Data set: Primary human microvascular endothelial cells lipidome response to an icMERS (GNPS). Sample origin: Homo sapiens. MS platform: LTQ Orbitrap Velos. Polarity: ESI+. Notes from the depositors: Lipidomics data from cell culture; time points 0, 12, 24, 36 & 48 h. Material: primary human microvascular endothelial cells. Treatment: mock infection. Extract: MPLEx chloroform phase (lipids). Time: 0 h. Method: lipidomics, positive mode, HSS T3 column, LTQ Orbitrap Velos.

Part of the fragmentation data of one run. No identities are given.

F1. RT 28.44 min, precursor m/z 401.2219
149.059, 1; 289.097, 1; 311.293, 21; 312.297, 6; 345.160, 24; 383.219, 1; 383.328, 1; 401.222, 100

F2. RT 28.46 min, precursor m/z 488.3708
123.080, 5; 135.080, 14; 149.096, 22; 149.132, 8; 163.075, 6; 163.148, 8; 177.090, 11; 181.085, 9; 187.147, 9; 191.142, 16; 195.101, 7; 205.158, 50; 207.173, 5; 209.153, 7; 215.143, 11; 233.153, 100; 251.163, 91; 453.334, 9

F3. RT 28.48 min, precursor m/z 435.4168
95.085, 48; 97.100, 26; 107.085, 10; 109.101, 100; 111.116, 21; 113.059, 8; 121.100, 17; 123.116, 68; 125.132, 8; 127.111, 10; 135.116, 13; 137.095, 11; 137.132, 37; 149.132, 15; 151.147, 43; 163.148, 10; 165.163, 13; 177.163, 8

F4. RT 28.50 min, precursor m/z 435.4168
95.091, 4; 109.061, 10; 123.092, 7; 137.069, 3; 151.127, 17; 165.108, 5; 179.140, 4; 193.201, 6; 233.245, 4; 275.247, 3; 293.299, 4; 311.321, 3; 377.316, 3; 379.240, 7; 389.472, 5; 399.413, 10; 417.380, 100; 418.322, 8

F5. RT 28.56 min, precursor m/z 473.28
305.093, 4; 361.155, 34; 363.171, 2; 417.217, 100; 473.280, 18

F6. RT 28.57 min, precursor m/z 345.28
149.059, 1; 173.095, 2; 177.090, 1; 201.127, 27; 219.137, 3; 289.098, 2; 345.277, 100

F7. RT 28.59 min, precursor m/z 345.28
149.178, 3; 173.109, 4; 201.146, 100; 219.138, 10; 289.152, 10; 327.263, 10

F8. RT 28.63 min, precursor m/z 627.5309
185.177, 4; 203.122, 4; 227.248, 5; 269.272, 7; 271.296, 2; 339.287, 11; 340.366, 2; 341.309, 100; 343.317, 2; 395.380, 3; 553.369, 2; 571.426, 3; 609.438, 7; 610.273, 15

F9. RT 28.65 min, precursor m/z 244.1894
93.069, 4; 95.085, 9; 97.064, 4; 97.101, 25; 107.085, 11; 109.101, 4; 111.080, 7; 111.116, 6; 121.101, 15; 123.116, 4; 125.096, 5; 135.116, 3; 139.111, 3; 163.147, 100; 181.158, 98; 198.184, 14; 227.163, 38; 244.190, 9

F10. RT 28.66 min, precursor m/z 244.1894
163.154, 4; 181.159, 9; 198.191, 12; 216.197, 10; 227.123, 100

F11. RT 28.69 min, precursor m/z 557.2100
183.173, 11; 339.995, 11; 501.349, 4; 521.531, 2; 538.767, 10; 540.097, 100; 548.975, 3

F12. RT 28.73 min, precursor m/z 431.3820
95.105, 4; 163.145, 12; 173.120, 22; 175.167, 5; 181.157, 7; 191.189, 7; 193.217, 9; 198.220, 13; 209.163, 10; 211.235, 5; 226.171, 8; 227.166, 15; 228.190, 50; 244.140, 100; 272.242, 5; 375.244, 11; 386.358, 5; 413.414, 19

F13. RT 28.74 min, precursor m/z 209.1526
81.100, 5; 95.105, 9; 107.065, 4; 109.079, 4; 111.136, 4; 125.168, 4; 131.158, 3; 133.159, 4; 147.147, 3; 149.084, 27; 153.167, 5; 163.185, 12; 165.137, 3; 166.170, 4; 167.090, 12; 173.149, 61; 191.089, 100; 192.135, 9

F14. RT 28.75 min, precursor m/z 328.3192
95.085, 10; 97.100, 6; 109.101, 8; 111.116, 4; 123.116, 5; 137.132, 3; 249.258, 2; 267.267, 6; 310.309, 30; 311.293, 94; 328.320, 100

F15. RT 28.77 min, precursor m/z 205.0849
121.058, 9; 135.131, 16; 147.074, 5; 149.031, 100; 187.199, 12

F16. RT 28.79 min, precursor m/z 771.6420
244.266, 12; 385.452, 12; 418.262, 11; 459.320, 20; 473.273, 100; 474.418, 89; 577.725, 15; 674.714, 14; 687.483, 13; 694.655, 12; 712.580, 26; 713.745, 14; 728.761, 17; 745.396, 13; 750.114, 14; 753.682, 44; 754.616, 78; 762.378, 13

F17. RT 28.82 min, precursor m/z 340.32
109.151, 11; 125.061, 5; 139.116, 4; 193.218, 5; 197.088, 3; 213.159, 3; 225.120, 3; 247.267, 2; 267.290, 25; 280.285, 5; 281.322, 6; 283.178, 3; 284.299, 8; 287.296, 4; 295.369, 25; 298.312, 11; 322.344, 100; 323.361, 35

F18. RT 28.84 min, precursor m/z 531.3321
327.222, 4; 377.363, 4; 401.270, 10; 409.415, 3; 417.296, 4; 419.322, 10; 446.488, 19; 457.358, 4; 458.401, 4; 473.144, 12; 474.189, 7; 475.336, 100; 485.473, 4; 495.399, 7; 496.451, 6; 513.488, 71; 514.448, 13; 522.815, 5

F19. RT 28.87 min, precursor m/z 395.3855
95.104, 35; 97.098, 29; 109.085, 80; 111.131, 41; 123.129, 59; 125.068, 42; 137.117, 49; 139.107, 20; 151.123, 85; 165.119, 59; 179.146, 29; 191.191, 34; 193.179, 65; 233.173, 38; 235.230, 32; 339.243, 21; 359.379, 73; 377.319, 100

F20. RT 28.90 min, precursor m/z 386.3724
130.148, 5; 217.242, 4; 218.235, 3; 241.250, 3; 297.317, 4; 300.293, 10; 314.380, 3; 316.370, 2; 323.357, 2; 324.294, 3; 329.329, 3; 331.249, 4; 340.671, 5; 341.351, 34; 350.405, 5; 356.874, 2; 368.359, 100; 369.344, 34

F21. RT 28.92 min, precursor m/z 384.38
300.301, 4; 324.325, 2; 338.298, 3; 356.385, 8; 366.399, 100; 367.350, 14

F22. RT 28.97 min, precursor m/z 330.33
270.315, 3; 312.333, 25; 313.331, 100

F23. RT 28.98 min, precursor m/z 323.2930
95.085, 56; 97.101, 28; 109.101, 85; 111.116, 25; 113.059, 90; 123.080, 32; 123.116, 81; 127.075, 35; 137.096, 31; 137.132, 80; 141.091, 26; 151.148, 65; 155.106, 36; 165.163, 31; 179.142, 26; 277.288, 30; 305.283, 50; 323.292, 100

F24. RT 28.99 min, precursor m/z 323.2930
137.116, 12; 151.120, 11; 165.143, 11; 169.138, 12; 179.196, 11; 183.138, 12; 193.177, 12; 197.163, 19; 207.148, 10; 211.145, 16; 225.171, 18; 239.170, 24; 249.197, 13; 253.202, 14; 267.266, 13; 277.265, 38; 287.258, 16; 305.277, 100

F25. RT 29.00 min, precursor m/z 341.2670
83.091, 3; 95.120, 9; 109.137, 6; 110.149, 5; 123.142, 7; 124.120, 7; 135.177, 2; 151.168, 2; 229.243, 5; 230.250, 2; 268.310, 21; 298.371, 7; 306.377, 4; 324.385, 100

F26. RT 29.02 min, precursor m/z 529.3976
267.133, 6; 345.243, 4; 394.433, 5; 399.332, 8; 403.471, 4; 417.257, 9; 429.490, 4; 455.392, 19; 458.394, 5; 469.558, 4; 471.553, 9; 473.370, 49; 487.526, 4; 494.480, 22; 511.517, 100; 512.411, 21; 513.234, 4; 520.657, 5

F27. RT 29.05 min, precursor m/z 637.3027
244.232, 2; 336.351, 2; 581.246, 100; 582.227, 10; 619.422, 5; 620.588, 2; 628.997, 16

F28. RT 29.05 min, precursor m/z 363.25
95.085, 2; 97.100, 2; 109.101, 3; 121.101, 2; 123.116, 3; 139.000, 27; 149.023, 9; 251.046, 4; 251.124, 77; 251.197, 22; 307.108, 3; 345.314, 2; 363.249, 100

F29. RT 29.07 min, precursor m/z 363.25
123.149, 3; 139.050, 5; 149.054, 6; 151.157, 2; 195.142, 2; 247.223, 10; 251.151, 100; 265.236, 3; 279.286, 2; 293.320, 2; 307.232, 18; 327.278, 3; 345.352, 25

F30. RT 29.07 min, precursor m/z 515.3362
347.139, 18; 403.202, 100; 441.254, 2; 459.264, 46

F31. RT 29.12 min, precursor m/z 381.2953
109.119, 8; 111.025, 8; 123.091, 16; 125.117, 8; 137.067, 9; 177.220, 5; 179.227, 5; 191.203, 5; 193.218, 7; 195.231, 5; 207.190, 5; 251.264, 4; 265.320, 6; 279.280, 8; 325.345, 18; 335.402, 14; 345.330, 19; 363.316, 100

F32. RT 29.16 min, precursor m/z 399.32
183.236, 6; 184.212, 6; 199.067, 9; 231.182, 6; 255.228, 5; 273.300, 6; 287.187, 5; 299.185, 69; 300.304, 5; 309.368, 5; 311.294, 17; 329.360, 3; 343.314, 21; 353.432, 8; 363.356, 4; 371.336, 4; 381.361, 100; 382.347, 17

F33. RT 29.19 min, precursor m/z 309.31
97.087, 14; 109.112, 27; 111.111, 11; 123.110, 27; 125.158, 9; 137.082, 13; 139.162, 8; 151.179, 17; 183.184, 7; 193.184, 8; 197.191, 7; 225.222, 14; 251.269, 32; 253.272, 7; 273.340, 13; 275.338, 41; 291.313, 100; 293.311, 67

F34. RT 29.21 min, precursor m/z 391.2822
71.083, 19; 85.099, 13; 113.113, 52; 123.025, 8; 141.160, 8; 149.003, 100; 167.010, 20; 233.164, 16; 250.983, 9; 261.212, 40; 265.249, 6; 279.108, 97; 289.213, 7; 307.200, 8; 333.273, 14; 335.281, 13; 355.317, 8; 373.336, 62

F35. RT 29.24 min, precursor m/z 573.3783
102.126, 37; 105.132, 31; 117.043, 28; 126.969, 29; 137.132, 32; 149.133, 44; 186.145, 25; 194.049, 36; 308.741, 35; 364.203, 29; 450.861, 27; 461.346, 100; 490.459, 33; 497.152, 28; 501.516, 30; 559.873, 32

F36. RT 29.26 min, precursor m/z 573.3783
286.299, 13; 383.234, 8; 426.400, 14; 461.507, 34; 485.426, 16; 510.526, 8; 514.928, 10; 515.576, 30; 517.393, 21; 528.550, 8; 537.513, 16; 538.733, 9; 545.670, 9; 554.622, 14; 555.492, 100; 556.470, 23; 564.195, 95; 565.154, 12

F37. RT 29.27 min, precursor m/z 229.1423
127.159, 3; 133.916, 4; 149.101, 6; 157.193, 5; 158.131, 3; 159.121, 4; 159.828, 3; 169.160, 7; 173.160, 24; 175.167, 4; 176.184, 33; 183.053, 2; 191.172, 5; 194.170, 95; 201.254, 9; 209.967, 3; 211.154, 64; 212.118, 100

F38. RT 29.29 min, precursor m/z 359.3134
191.110, 18; 205.223, 2; 275.188, 3; 303.076, 6; 341.315, 100; 342.358, 7

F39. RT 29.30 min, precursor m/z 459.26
291.077, 7; 347.139, 45; 402.225, 8; 403.199, 100; 459.261, 12

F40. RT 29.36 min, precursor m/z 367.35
109.089, 8; 111.148, 5; 123.090, 11; 137.119, 6; 151.144, 15; 165.161, 11; 191.233, 6; 207.210, 9; 225.273, 5; 255.236, 6; 269.340, 5; 283.278, 5; 297.327, 5; 307.274, 7; 311.371, 9; 331.363, 24; 349.358, 100; 367.348, 20

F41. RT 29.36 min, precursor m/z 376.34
110.059, 16; 236.200, 40; 250.179, 100; 293.185, 14; 302.184, 10; 358.307, 11

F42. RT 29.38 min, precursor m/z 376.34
109.146, 4; 152.122, 5; 157.107, 5; 209.195, 5; 222.245, 4; 236.186, 22; 250.270, 85; 251.209, 4; 293.269, 9; 302.219, 6; 313.322, 7; 320.209, 8; 321.127, 100; 331.253, 5; 333.052, 4; 341.345, 9; 358.321, 54; 359.276, 86

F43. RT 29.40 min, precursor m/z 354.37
284.337, 3; 295.336, 9; 299.314, 2; 309.340, 10; 318.390, 4; 323.313, 2; 324.371, 2; 326.366, 26; 336.393, 100; 337.349, 22

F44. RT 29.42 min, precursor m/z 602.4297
266.184, 14; 314.243, 8; 489.385, 8; 491.343, 9; 514.260, 9; 515.391, 100; 526.450, 9; 539.259, 8; 544.641, 17; 545.700, 18; 546.361, 13; 557.435, 11; 566.688, 14; 567.437, 21; 583.772, 9; 584.555, 69; 585.473, 75; 593.561, 18

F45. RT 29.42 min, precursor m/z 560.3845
227.200, 11; 228.203, 3; 309.277, 8; 347.139, 6; 403.201, 75; 421.399, 5; 448.410, 3; 459.264, 100; 515.326, 42

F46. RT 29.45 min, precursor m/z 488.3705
135.080, 17; 135.116, 6; 149.096, 15; 149.132, 9; 163.147, 11; 165.163, 8; 177.091, 10; 181.085, 8; 187.147, 9; 191.142, 14; 195.137, 11; 205.158, 49; 209.153, 17; 215.142, 13; 233.153, 100; 251.163, 89; 345.205, 13; 453.333, 7

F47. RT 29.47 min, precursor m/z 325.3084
95.085, 77; 97.101, 97; 99.080, 29; 109.101, 100; 111.116, 93; 121.101, 37; 123.116, 100; 125.132, 33; 135.080, 37; 135.117, 43; 137.132, 60; 139.111, 39; 149.132, 58; 151.147, 36; 161.095, 33; 163.147, 34; 165.163, 37; 307.298, 85

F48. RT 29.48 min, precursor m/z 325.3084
123.045, 5; 125.088, 4; 137.152, 4; 156.995, 4; 165.168, 4; 167.160, 4; 171.194, 5; 181.136, 4; 185.149, 9; 195.216, 4; 205.207, 4; 213.158, 10; 227.176, 9; 241.215, 11; 255.199, 9; 269.238, 13; 289.258, 19; 307.294, 100

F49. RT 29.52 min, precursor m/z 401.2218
191.246, 2; 195.165, 2; 219.094, 2; 233.198, 7; 257.216, 4; 275.242, 4; 279.272, 2; 289.180, 4; 299.242, 2; 300.285, 3; 311.326, 18; 343.334, 2; 345.167, 100; 346.178, 12; 355.292, 5; 365.191, 6; 383.350, 37; 384.333, 5

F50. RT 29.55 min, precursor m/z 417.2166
305.129, 4; 319.218, 6; 361.173, 100; 362.206, 2; 363.179, 11; 375.202, 9; 399.402, 12; 400.407, 4

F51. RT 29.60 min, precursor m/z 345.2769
121.028, 1; 135.080, 1; 149.059, 2; 173.095, 5; 177.090, 1; 187.111, 1; 201.127, 38; 219.137, 4; 243.173, 2; 289.098, 2; 345.277, 100

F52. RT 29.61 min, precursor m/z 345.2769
149.139, 2; 173.063, 4; 187.197, 2; 201.108, 88; 205.105, 2; 217.181, 2; 219.106, 9; 233.101, 3; 243.130, 7; 251.200, 5; 289.074, 5; 327.255, 9; 345.276, 100

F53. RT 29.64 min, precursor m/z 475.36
109.100, 6; 151.147, 4; 195.137, 27; 196.141, 20; 305.093, 6; 306.096, 15; 307.098, 13; 321.114, 4; 325.310, 8; 326.312, 5; 361.155, 9; 362.158, 49; 363.161, 71; 365.176, 5; 377.177, 3; 417.370, 4; 418.221, 28; 419.223, 100

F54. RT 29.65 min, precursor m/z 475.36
332.173, 2; 363.276, 2; 417.379, 3; 418.271, 19; 419.220, 71; 456.710, 2; 458.334, 100

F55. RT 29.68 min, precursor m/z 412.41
111.145, 2; 165.131, 2; 249.280, 3; 261.317, 2; 301.263, 6; 343.318, 3; 349.375, 3; 352.272, 7; 355.236, 3; 356.257, 22; 357.328, 6; 366.406, 3; 367.320, 5; 377.436, 5; 380.385, 2; 382.397, 2; 394.413, 42; 395.365, 100

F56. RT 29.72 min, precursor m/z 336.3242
97.109, 7; 125.148, 4; 184.089, 4; 198.239, 5; 206.203, 5; 210.204, 3; 212.193, 3; 220.180, 4; 224.272, 3; 226.214, 4; 234.239, 3; 240.295, 5; 252.260, 4; 254.301, 4; 280.299, 4; 301.283, 31; 318.352, 19; 319.316, 100

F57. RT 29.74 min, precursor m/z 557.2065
183.187, 9; 340.041, 8; 483.377, 3; 497.334, 2; 501.346, 5; 538.811, 6; 540.027, 100; 540.754, 3; 548.941, 4

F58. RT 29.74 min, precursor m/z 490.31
149.092, 3; 165.091, 3; 205.158, 5; 206.161, 4; 233.153, 5; 234.156, 9; 235.159, 6; 251.165, 3; 252.165, 6; 253.169, 6; 309.277, 52; 321.124, 8; 322.126, 13; 377.187, 35; 378.189, 100; 433.249, 6; 434.252, 31; 490.316, 4

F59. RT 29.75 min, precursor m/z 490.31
309.326, 11; 377.252, 2; 378.225, 5; 433.330, 15; 434.277, 76; 455.296, 3; 471.814, 4; 472.684, 24; 473.374, 100

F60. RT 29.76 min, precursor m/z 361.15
109.101, 3; 123.116, 2; 191.106, 3; 192.109, 4; 251.046, 13; 263.046, 56; 305.092, 100; 307.108, 8; 319.108, 6; 361.155, 60
